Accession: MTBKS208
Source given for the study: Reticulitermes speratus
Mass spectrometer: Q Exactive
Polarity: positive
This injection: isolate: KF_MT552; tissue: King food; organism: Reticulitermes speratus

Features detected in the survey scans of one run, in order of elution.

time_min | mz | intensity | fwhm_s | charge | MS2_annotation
21.76 | 334.3103 | 2.7e5 | 12 | 1 | C22H40NO+
21.79 | 304.2665 | 3.5e5 | 386 | - |
22.01 | 527.8591 | 1.3e6 | 9 | - |
22.01 | 379.0136 | 7.1e5 | 7 | 1 |
22.13 | 770.5357 | 8.9e5 | 9 | 1 |
22.13 | 443.2681 | 6.3e5 | 14 | 1 |
22.13 | 453.2537 | 6.0e5 | 12 | 1 |
22.13 | 489.3369 | 5.7e5 | 12 | 1 |
22.13 | 472.2848 | 5.4e5 | 12 | 1 |
22.13 | 518.2901 | 3.6e5 | 11 | 1 |
22.13 | 741.5826 | 2.9e5 | 9 | - |
22.13 | 458.2315 | 2.5e5 | 12 | - |
22.17 | 310.3101 | 2.2e7 | 11 | 1 |
22.17 | 619.6140 | 1.3e6 | 9 | 1 |
22.17 | 327.3368 | 8.8e5 | 11 | 1 |
22.17 | 427.2905 | 4.6e5 | 14 | 1 |
22.17 | 341.3051 | 4.4e5 | 9 | 1 |
22.17 | 459.2399 | 4.1e5 | 9 | - |
22.17 | 359.3154 | 3.9e5 | 11 | 1 | C21H43O4+
22.17 | 801.5769 | 2.8e5 | 11 | - |
22.17 | 293.2840 | 2.5e5 | 11 | - |
22.22 | 694.4831 | 3.4e5 | 11 | 1 |
22.28 | 456.2899 | 7.4e5 | 16 | 1 |
22.28 | 437.2587 | 5.0e5 | 14 | 1 |
22.56 | 304.2665 | 3.9e5 | 68 | - |
22.62 | 489.3366 | 4.3e5 | 10 | 1 |
22.66 | 453.2536 | 4.0e5 | 8 | - |
22.66 | 518.2903 | 3.5e5 | 8 | 1 |
22.66 | 458.2317 | 2.5e5 | 8 | - |
22.69 | 459.2401 | 3.8e5 | 10 | - |
22.69 | 573.9003 | 2.6e5 | 28 | - |
22.69 | 500.2668 | 2.4e5 | 10 | - |
22.76 | 744.5854 | 9.2e5 | 8 | 2 |
22.76 | 565.4300 | 2.9e5 | 11 | 2 |
22.76 | 1128.8443 | 2.6e5 | 13 | 1 |
22.79 | 376.3422 | 3.5e7 | 13 | 1 | C21H46NO4+
22.79 | 359.3156 | 2.4e7 | 13 | 1 | C21H43O4+
22.79 | 341.3050 | 7.0e6 | 13 | 1 | C21H41O3+
22.79 | 381.2975 | 9.8e5 | 21 | 1 |
22.79 | 728.6091 | 9.1e5 | 10 | 2 |
22.79 | 327.3256 | 3.9e5 | 13 | 1 |
22.79 | 345.3364 | 3.9e5 | 13 | 1 |
22.79 | 742.6362 | 3.4e5 | 13 | 1 |
22.79 | 267.2682 | 3.4e5 | 13 | - | C18H35O+
22.79 | 549.4545 | 3.2e5 | 10 | 2 |
22.79 | 915.7521 | 3.1e5 | 10 | 2 |
22.83 | 770.5359 | 3.1e6 | 16 | 1 |
22.83 | 736.5981 | 2.9e6 | 13 | 2 |
22.83 | 741.5825 | 1.6e6 | 16 | 1 |
22.83 | 557.4433 | 9.9e5 | 13 | 2 |
22.86 | 391.2843 | 3.3e7 | 12 | 1 |
22.86 | 785.5992 | 5.9e5 | 21 | 1 |
22.86 | 502.2676 | 5.1e5 | 21 | 1 |
22.86 | 819.5472 | 3.6e5 | 16 | 1 |
22.86 | 500.2668 | 2.6e5 | 10 | - |
22.90 | 801.5768 | 7.6e5 | 21 | 1 |
22.93 | 453.2537 | 4.9e5 | 10 | 1 |
22.93 | 489.3368 | 4.8e5 | 10 | 1 |
22.93 | 472.2848 | 4.1e5 | 10 | 1 |
22.93 | 518.2904 | 3.6e5 | 10 | 1 |
22.93 | 427.2905 | 2.9e5 | 12 | - |
22.93 | 458.2314 | 2.6e5 | 10 | - |
22.97 | 443.2681 | 4.7e5 | 10 | 1 |
23.23 | 336.3260 | 1.1e7 | 9 | 1 |
23.23 | 319.2994 | 5.6e5 | 9 | 1 |
23.23 | 353.3526 | 5.6e5 | 9 | 1 |
23.32 | 388.3421 | 6.2e5 | 9 | 1 |
23.32 | 256.2271 | 3.7e5 | 9 | 1 |
23.35 | 371.3156 | 9.5e5 | 11 | 1 |
23.45 | 478.1780 | 2.9e5 | 11 | 1 |
23.77 | 304.2664 | 3.5e5 | 46 | - |
23.89 | 336.3260 | 9.0e5 | 14 | 1 |
24.10 | 324.3260 | 4.4e5 | 12 | 1 |
24.39 | 256.2271 | 3.3e5 | 11 | 1 |
24.48 | 702.2142 | 2.8e5 | 11 | 1 |
24.52 | 473.3180 | 9.2e5 | 9 | 1 | C29H46O3P+
24.52 | 490.3448 | 5.7e5 | 11 | 1 |
25.00 | 336.3261 | 4.8e5 | 13 | 1 |
25.13 | 638.3375 | 3.6e5 | 9 | 1 |
25.71 | 488.3948 | 1.5e6 | 11 | 1 |
25.71 | 312.3259 | 6.1e5 | 11 | 1 |
25.74 | 475.3575 | 2.6e5 | 12 | 1 |
25.77 | 499.3321 | 7.8e5 | 11 | 1 |
25.77 | 518.3631 | 6.3e5 | 12 | 1 |
25.77 | 304.2337 | 2.6e5 | 368 | - |
25.89 | 445.2884 | 4.7e5 | 29 | 2 |
25.92 | 467.3013 | 4.9e5 | 33 | 1 |
25.92 | 539.3277 | 2.4e5 | 12 | - |
25.95 | 338.3419 | 4.1e8 | 10 | 1 |
25.95 | 675.6767 | 1.4e8 | 7 | 1 |
25.95 | 355.3682 | 1.5e7 | 10 | 1 |
25.95 | 321.3152 | 4.7e6 | 10 | 1 | C22H41O+
25.95 | 360.3232 | 7.6e5 | 10 | - |
25.95 | 303.3046 | 6.8e5 | 10 | 1 | C22H39+
25.95 | 511.3685 | 6.3e5 | 14 | 1 |
25.95 | 422.2944 | 5.6e5 | 14 | 1 |
25.95 | 489.3143 | 5.5e5 | 13 | 2 |
25.95 | 451.4259 | 5.1e5 | 10 | - |
25.95 | 268.2635 | 3.8e5 | 7 | - |
25.95 | 254.2478 | 3.8e5 | 10 | - |
